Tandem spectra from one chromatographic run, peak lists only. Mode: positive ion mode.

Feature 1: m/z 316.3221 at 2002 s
213.8813	9
215.9271	6
232.9310	6
233.9319	6
249.9103	6
263.9160	6
272.2898	6
272.8932	8
279.8975	6
284.9041	7
285.9037	6
290.8985	6
294.9217	10
296.9019	7
297.9030	6
298.3094	13
308.3275	6
316.3231	100

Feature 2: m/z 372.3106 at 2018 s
194.9073	8
243.8749	6
263.0997	7
275.8441	5
276.8516	6
283.8470	6
285.3578	7
310.3732	7
315.8785	7
318.8654	8
326.8690	6
329.8958	6
334.8181	6
336.8757	7
350.8647	6
354.8834	15
356.9120	6
372.3133	100

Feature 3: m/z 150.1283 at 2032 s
87.9628	4
88.9519	6
97.9550	5
107.9944	5
116.9296	5
120.0150	4
120.0778	8
121.0855	8
122.0971	3
124.9730	3
128.9659	4
131.0900	4
133.0881	3
134.0969	30
134.9414	10
135.1040	47
136.1089	12
150.1276	100

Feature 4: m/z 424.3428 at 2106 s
85.0287	7
119.0879	8
163.0141	7
261.1009	8
272.8853	8
281.8976	7
290.8855	9
295.1943	8
319.0929	15
322.3452	7
322.8308	9
341.8521	8
345.2136	7
357.1109	7
375.1978	7
403.8508	8
422.1237	12
424.3409	100

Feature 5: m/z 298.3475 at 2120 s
140.9177	9
158.1861	16
158.9325	14
159.1997	9
186.2246	17
194.9123	31
205.9065	8
214.9175	20
230.9262	9
232.9291	14
242.8987	7
243.8747	7
251.8587	8
255.9005	7
258.9231	12
273.2531	7
276.2353	7
298.3460	100

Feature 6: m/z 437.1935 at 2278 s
159.0783	3
293.0741	4
298.0915	4
303.1214	7
304.3502	3
314.3395	3
320.1678	3
329.8875	4
334.8855	3
342.8497	4
358.9085	3
360.8627	5
362.8626	4
371.6593	4
378.9003	4
397.3369	3
410.4088	3
437.1939	100

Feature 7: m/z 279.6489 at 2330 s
104.1057	12
124.9999	22
135.9205	10
136.9349	12
151.0168	8
162.9449	19
166.0620	9
180.9550	11
181.0267	9
184.0724	26
185.0830	12
192.9572	8
202.9421	8
204.9123	12
206.9092	8
240.1003	100
241.1065	9
271.1470	17

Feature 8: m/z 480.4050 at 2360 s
104.1190	7
144.1039	11
155.0175	9
216.0564	12
304.1836	9
337.2713	9
338.2715	15
339.2964	6
381.0266	8
404.0060	8
404.1965	6
406.8480	10
413.4871	8
433.8308	5
460.2883	7
461.2884	12
478.3019	9
480.4035	100

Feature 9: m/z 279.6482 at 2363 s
112.9905	60
121.0184	32
125.0001	67
134.9453	45
136.9323	35
158.0370	62
162.9500	45
166.0652	30
184.0773	100
184.1273	33
185.0784	31
193.9513	46
197.0800	32
214.9641	33
216.8922	30
224.1076	58
236.9731	39
240.0998	59

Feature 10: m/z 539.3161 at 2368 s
104.1106	24
146.9816	32
150.9643	19
312.9775	26
417.8250	29
428.8362	22
438.8356	27
447.3009	22
455.1879	18
471.2725	22
480.4745	23
483.2495	100
484.2470	25
489.4707	20
498.4910	87
509.9957	19
519.0135	27
539.3129	43

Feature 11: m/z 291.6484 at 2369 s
104.1070	69
112.9894	87
121.0190	51
134.8680	58
136.9309	35
156.0764	53
162.9472	90
184.0767	75
210.9758	42
222.9004	50
229.8994	52
236.9519	50
240.0947	100
240.9097	53
247.1065	35
247.9274	57
275.1098	49
281.1604	49

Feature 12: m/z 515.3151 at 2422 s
146.9843	100
253.1380	15
313.2056	17
313.2715	81
314.2701	26
452.8018	14
459.2513	35
460.2459	22
460.6594	14
468.0792	15
468.8347	11
506.7393	13
515.3104	55

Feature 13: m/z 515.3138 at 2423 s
104.1070	12
146.9810	62
181.0274	13
184.1164	15
239.2510	14
243.0199	12
312.1030	12
313.2744	100
314.2794	20
391.3104	14
415.9245	14
459.2459	64
460.2518	16
463.9977	14
483.6734	14
487.3222	14
494.2057	14
515.3174	41

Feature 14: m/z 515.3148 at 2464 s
104.1062	43
146.9827	47
154.9285	9
162.9477	17
313.2728	28
313.8956	11
314.2762	12
379.7862	9
415.2132	21
441.1451	9
459.2546	79
460.2553	16
478.2437	13
478.3319	9
479.3101	8
485.5774	10
490.1396	9
515.3074	100

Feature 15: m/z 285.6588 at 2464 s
104.1090	21
112.9898	38
136.9305	24
162.9430	38
184.0737	100
192.9620	22
198.9739	35
210.9743	27
222.0178	28
229.1042	19
251.9082	29
252.9072	20
260.9156	27
266.0971	19
268.1512	28
273.9239	19
277.1541	49
277.2350	21

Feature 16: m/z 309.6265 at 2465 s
112.9905	9
136.9299	23
158.0459	10
184.0737	26
208.0100	14
226.0103	8
230.9192	13
236.9843	16
240.1013	14
268.1463	27
276.7178	14
277.1536	100
279.8969	9
285.1667	10
286.1467	26
300.9677	9
307.1556	21

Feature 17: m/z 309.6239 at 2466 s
104.1094	25
112.9880	26
161.9951	24
180.9603	27
184.0700	100
186.0800	26
192.9511	31
208.0485	28
236.9825	18
261.9204	27
267.7502	25
268.1462	53
268.1862	25
277.1570	85
290.8947	20
295.1989	29

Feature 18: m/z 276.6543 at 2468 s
104.1069	74
112.9917	91
115.9877	27
138.8869	25
158.0370	28
162.9443	91
180.9548	45
181.0279	43
184.0727	100
185.0875	29
192.9588	49
210.9647	37
216.9509	36
226.0154	24
236.9781	29
267.7693	28
268.1489	74
274.8328	24

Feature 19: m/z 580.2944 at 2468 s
104.1071	29
162.9493	30
180.9572	16
236.9845	10
262.0733	10
312.0661	10
420.1985	9
431.6765	10
437.2047	9
459.2462	9
474.3454	8
478.2576	10
479.2733	14
518.3220	14
534.2829	20
534.7851	15
535.2841	15
580.2913	100

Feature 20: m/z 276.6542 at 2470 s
104.1057	74
112.9898	55
124.9989	31
139.0331	26
141.0317	27
149.0391	26
162.9454	61
165.0253	26
169.1858	27
180.9542	55
184.0743	100
192.9586	52
210.9725	47
258.7578	27
267.7608	28
268.1510	84
268.2905	31
269.1631	36

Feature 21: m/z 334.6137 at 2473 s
104.1076	26
149.0297	14
159.0279	19
184.0651	16
192.9526	15
229.1127	22
268.1478	55
270.8817	19
270.9112	20
277.1544	100
280.8880	19
286.1573	27
292.0875	22
295.1903	35
296.0414	15
300.9052	20
310.8522	19
315.7080	20

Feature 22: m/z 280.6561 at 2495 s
104.1050	34
110.9754	22
112.0167	21
112.9923	26
125.0006	62
136.9292	44
139.0324	21
151.0829	23
162.9446	58
166.0644	58
184.0741	100
192.9589	40
210.9658	21
233.9037	21
240.0987	80
241.1030	24
253.9046	21
278.8943	36

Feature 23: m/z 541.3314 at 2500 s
127.1189	24
146.9812	27
339.2849	62
340.2728	31
340.2989	26
359.8618	25
480.4892	49
485.2601	40
486.2541	26
489.4883	46
490.2931	25
498.5056	65
500.9863	25
510.0084	37
515.8541	27
519.0106	33
519.5225	27
541.3285	100

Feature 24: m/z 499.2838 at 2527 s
164.0129	22
176.9877	37
195.0130	25
339.2901	100
361.2708	35
441.2399	42
459.2464	90
460.2651	22
467.2483	28
468.7449	41
479.1578	28
484.8955	27

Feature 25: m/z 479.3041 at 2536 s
104.1072	100
166.0606	14
167.9818	21
184.0739	90
266.2771	27
308.2909	27
339.2923	22
340.3062	21
362.8970	17
389.2473	17
417.4223	20
421.2106	28
458.2478	16
458.7767	13
462.3045	18
463.8097	16
476.3329	21
479.3016	46

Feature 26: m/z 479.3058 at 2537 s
104.1089	52
124.9317	16
125.0007	31
166.0617	38
167.9818	31
184.0728	100
290.0763	14
338.1600	23
339.2911	41
404.2336	14
414.7613	15
419.2675	18
421.2686	14
422.2281	18
439.8176	14
458.2784	20
464.5283	14
477.2379	25

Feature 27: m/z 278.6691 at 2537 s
104.1045	26
112.9907	70
136.9305	100
139.0343	30
154.9414	88
162.9457	59
172.9584	27
174.9476	26
184.0726	38
192.9564	41
197.0685	26
198.9694	38
210.9698	39
239.1281	54
257.1401	55
261.1629	48
270.1771	26
272.1526	52

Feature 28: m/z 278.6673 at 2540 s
104.1074	68
112.9895	53
121.8799	29
125.0009	52
135.9289	34
136.9303	100
149.0330	67
154.9453	40
158.0370	33
162.9449	53
180.9621	32
184.0756	67
192.9571	27
210.9719	27
239.1342	65
240.1022	54
248.1359	30
270.1623	27

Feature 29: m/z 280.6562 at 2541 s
104.1075	73
112.9930	79
118.9202	34
124.9985	34
136.9317	83
154.9417	34
162.9481	49
166.0611	39
174.9474	51
180.9672	35
184.0717	66
192.9571	89
239.1299	59
240.1001	54
248.1348	43
261.1623	100
270.1640	58
272.1519	55

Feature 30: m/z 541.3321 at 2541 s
104.1069	33
146.9826	24
184.0778	18
263.9479	13
339.2874	26
349.1421	13
441.2385	17
457.2957	11
483.1830	33
485.0503	11
485.2584	100
486.2693	41
489.4878	13
498.4874	29
499.2268	14
504.3492	15
517.2640	13
518.2728	15

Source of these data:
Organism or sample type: Homo sapiens
Acquired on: maXis
Study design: Metabolomics of human cystic fibrosis lung tissue samples analysed by mass spectrometry.
Material: lung tissue
Method: maXis instrument
Clinical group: cystic fibrosis
Data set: CysticFibrosis LungTissue
Keywords: Cysticn Fibrosis, lung
